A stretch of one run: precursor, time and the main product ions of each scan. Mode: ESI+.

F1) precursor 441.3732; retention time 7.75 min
57.071=27 69.070=22 81.070=46 83.086=30 93.070=28 95.086=85 107.086=56 109.101=100 119.086=61 121.101=60 123.117=43 133.101=70 135.117=82 137.132=33 145.101=20 147.117=58 149.133=90 159.116=32 161.132=50 163.148=42 175.149=27 177.164=23 189.164=46 191.179=21 201.164=21 203.179=54 205.159=33 217.195=37

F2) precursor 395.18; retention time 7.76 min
98.097=100 116.972=32 116.984=18 131.000=17 140.000=11 143.000=8 145.016=18 155.036=9 157.016=12 158.995=51 167.037=11 170.995=29 173.011=63 174.990=60 177.006=25 181.052=18 182.154=20 185.010=31 187.026=17 189.005=58 191.022=10 195.068=13 199.026=19 203.021=16 209.083=10 213.042=11 311.117=58 313.167=9

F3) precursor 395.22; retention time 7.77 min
96.081=3 98.097=100 99.100=4 116.972=16 116.984=8 131.000=7 140.000=4 145.015=8 157.016=5 158.995=20 167.036=7 170.995=12 173.010=26 174.990=27 177.005=13 181.052=7 182.154=15 185.011=11 187.026=7 189.005=27 195.068=4 199.026=8 203.021=8 209.082=4 213.041=4 311.117=52 312.121=6 313.166=4

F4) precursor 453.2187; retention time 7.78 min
89.060=4 327.078=100 328.081=12 369.124=27 370.127=4

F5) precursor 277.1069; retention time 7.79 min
69.034=54 79.055=37 81.070=30 95.050=59 97.065=79 105.070=39 107.049=33 109.065=31 111.044=38 121.065=27 125.060=48 129.070=29 131.086=30 142.078=45 143.086=43 145.101=37 147.081=28 153.055=39 157.101=100 159.117=27 161.096=36 173.096=36 175.112=32 185.096=68 203.107=38 217.086=29 231.101=30 277.107=34

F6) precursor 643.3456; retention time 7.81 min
57.071=5 71.087=4 93.070=4 147.041=4 155.031=6 214.239=4 299.264=4 299.768=4 341.137=7 342.139=16 371.149=4 385.125=50 386.129=41 387.132=19 415.137=30 417.136=4 482.812=4 509.576=4 511.304=5 542.494=4 567.332=5 581.343=6 595.324=6 597.341=5 625.335=100 626.337=33

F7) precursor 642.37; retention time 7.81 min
341.136=26 342.139=7 357.130=3 385.126=100 386.130=34 387.132=3 403.141=2 642.370=28

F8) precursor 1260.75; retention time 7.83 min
341.137=22 342.141=5 385.127=75 386.130=19 641.369=100 642.372=55 643.375=7

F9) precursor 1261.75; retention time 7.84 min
341.136=24 342.139=11 385.126=80 386.129=43 387.131=8 403.136=2 641.366=78 642.369=100 643.372=34 644.374=3

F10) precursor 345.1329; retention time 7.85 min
69.034=41 95.050=55 97.065=44 109.065=40 123.044=47 137.060=54 147.081=66 157.101=38 159.081=49 173.060=72 175.075=68 185.060=74 185.096=52 187.075=39 197.096=44 203.071=50 207.117=40 211.112=43 213.091=63 225.128=66 235.112=69 237.128=43 239.107=40 253.123=100 263.108=52 281.117=49 327.123=37 345.134=52

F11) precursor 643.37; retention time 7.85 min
89.060=6 283.262=6 284.266=8 285.269=2 341.135=18 342.139=21 343.143=2 385.126=69 386.129=100 387.131=28 643.372=26

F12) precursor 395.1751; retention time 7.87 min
57.071=4 96.081=3 98.097=100 99.100=3 158.995=2 173.011=3 174.990=3 177.006=2 182.154=14 189.006=3 311.117=51 312.120=5 395.173=2

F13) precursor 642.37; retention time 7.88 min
57.071=2 89.060=2 283.263=17 284.267=15 341.135=23 342.139=10 385.126=100 386.129=38 387.130=2 403.133=5 642.370=22

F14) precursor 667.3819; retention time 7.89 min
57.071=2 81.070=2 95.086=2 283.263=26 284.267=5 309.278=17 310.283=5 311.293=5 341.135=24 342.138=2 385.126=100 386.130=12 667.382=41

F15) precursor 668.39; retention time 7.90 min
57.070=2 89.060=2 95.086=2 283.262=6 284.265=4 310.281=2 311.293=2 341.136=27 342.139=9 357.130=4 385.125=100 386.128=30 387.131=3 403.134=3 668.384=26

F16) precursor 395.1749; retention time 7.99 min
57.071=3 96.081=3 98.097=100 99.100=3 182.154=15 311.117=46 312.120=4 395.173=3

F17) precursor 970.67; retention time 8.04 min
969.669=96 970.673=100

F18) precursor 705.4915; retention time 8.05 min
79.016=26 95.011=14 138.029=78 139.036=47 153.052=15 155.031=17 211.058=100 223.130=37 225.073=17 247.130=28 267.120=35 281.136=19 293.136=16 295.151=41 303.156=14 311.145=18 319.152=30 321.166=14 333.167=32 335.218=14 351.177=55 365.192=13 375.178=42 403.206=13 403.253=20 463.265=25 475.264=20 599.388=15

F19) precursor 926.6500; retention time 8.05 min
925.644=100 926.647=99

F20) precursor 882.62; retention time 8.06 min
64.063=2 882.620=100

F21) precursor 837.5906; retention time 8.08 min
837.591=100

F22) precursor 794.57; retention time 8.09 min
793.565=100 794.568=87

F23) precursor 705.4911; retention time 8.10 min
138.029=37 139.037=12 207.099=63 211.058=55 223.131=7 253.104=36 263.125=34 279.120=27 294.144=7 295.152=21 317.209=6 322.139=14 335.146=72 335.219=15 349.162=18 363.178=13 377.193=7 391.209=12 423.236=12 435.231=30 463.264=26 475.266=12 487.266=100 488.270=12 557.344=17 559.362=16 575.353=34 576.362=7

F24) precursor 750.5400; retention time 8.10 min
749.537=100 750.541=77

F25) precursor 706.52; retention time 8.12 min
447.237=1 487.266=1 706.516=100

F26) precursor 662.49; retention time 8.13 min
661.487=100 662.491=84

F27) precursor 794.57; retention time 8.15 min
96.774=1 794.568=100

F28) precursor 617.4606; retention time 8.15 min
617.461=100

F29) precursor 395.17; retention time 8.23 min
57.071=4 69.070=3 96.081=2 98.097=100 99.100=4 182.154=18 294.091=2 311.117=54 312.119=6 395.172=2

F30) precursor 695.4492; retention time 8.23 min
147.078=4 161.057=4 245.115=11 277.141=5 296.138=5 311.294=17 381.280=6 409.272=4 435.287=4 453.297=5 479.313=100 480.316=20 537.355=4 563.367=5 591.402=2 645.412=5 661.442=3 663.416=3

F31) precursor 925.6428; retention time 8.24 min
924.630=20 925.639=100

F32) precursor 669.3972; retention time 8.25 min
60.045=2 95.086=2 283.262=6 311.295=10 312.298=4 323.124=2 341.136=24 342.139=2 357.131=2 385.125=100 386.129=11 403.136=3 669.396=37

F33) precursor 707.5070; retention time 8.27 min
79.016=29 95.011=18 138.029=87 139.037=46 153.052=13 155.031=17 157.047=12 183.099=20 198.050=19 211.058=100 223.130=19 225.074=19 239.126=17 255.120=18 267.120=21 281.135=24 293.137=11 295.151=45 311.147=67 319.224=17 323.148=18 325.162=11 419.277=40 435.274=29 447.267=19 465.280=17 475.262=27 707.504=87

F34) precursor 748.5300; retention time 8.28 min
89.060=1 463.251=4 464.253=1 748.526=100

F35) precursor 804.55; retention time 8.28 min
67.055=3 71.086=2 81.070=2 89.060=9 153.179=2 171.005=24 189.015=27 301.141=80 302.144=24 413.266=100 414.270=44 415.269=3 681.983=2 694.015=3 698.987=2

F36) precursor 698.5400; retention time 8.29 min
89.060=17 133.086=5 311.294=100 312.298=11

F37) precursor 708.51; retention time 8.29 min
79.016=32 95.011=19 138.029=90 139.037=48 151.037=16 153.052=15 155.031=17 183.099=22 198.050=16 207.099=28 211.057=100 223.130=18 225.074=14 239.125=15 253.104=27 267.120=17 279.120=20 295.151=50 311.146=44 319.224=16 323.147=18 335.146=33 419.277=31 435.281=18 545.382=22 546.386=14 559.360=16 708.500=39

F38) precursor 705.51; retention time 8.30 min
67.055=1 95.086=1 109.101=1 419.225=1 420.227=1 705.508=100

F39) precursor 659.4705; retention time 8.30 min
375.199=2 376.205=1 659.470=100

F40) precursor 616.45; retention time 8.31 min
331.172=3 616.448=100

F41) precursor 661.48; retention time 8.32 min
375.200=1 376.202=1 661.481=100

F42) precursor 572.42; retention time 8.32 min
287.146=4 288.150=1 572.421=100

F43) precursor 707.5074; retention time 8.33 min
63.995=15 63.998=14 79.016=4 138.029=13 139.037=7 207.099=27 211.057=24 223.130=7 253.105=18 263.126=20 279.120=11 294.145=5 295.152=11 319.224=7 322.137=8 335.146=31 337.199=5 349.161=10 375.251=4 377.192=9 405.265=7 423.236=9 435.233=10 447.235=100 448.239=13 559.361=22 577.367=11 707.505=64

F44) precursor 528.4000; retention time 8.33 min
243.120=3 528.395=100

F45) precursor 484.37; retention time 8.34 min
63.936=4 199.094=2 484.369=100

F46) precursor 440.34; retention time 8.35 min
57.071=1 64.006=3 64.010=7 89.060=1 440.343=100

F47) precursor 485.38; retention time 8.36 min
89.060=1 485.378=100

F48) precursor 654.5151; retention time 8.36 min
89.060=12 133.086=4 311.294=100 312.298=12

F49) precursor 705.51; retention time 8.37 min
704.500=24 705.510=100

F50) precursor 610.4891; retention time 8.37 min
89.060=10 133.086=3 311.294=100 312.298=11

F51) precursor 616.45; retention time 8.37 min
89.060=2 95.086=1 331.172=3 616.447=100

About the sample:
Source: Euphorbiaceae
Acquired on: Q-Exactive Plus
Preparation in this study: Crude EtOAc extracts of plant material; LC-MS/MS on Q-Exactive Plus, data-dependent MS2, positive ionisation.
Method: Q-Exactive Plus, ddMS2, positive mode
Material: plant crude extract
Setting: New Caledonia
Extract: ethyl acetate
Title: New Caledonian Euphorbiaceae part2
Repository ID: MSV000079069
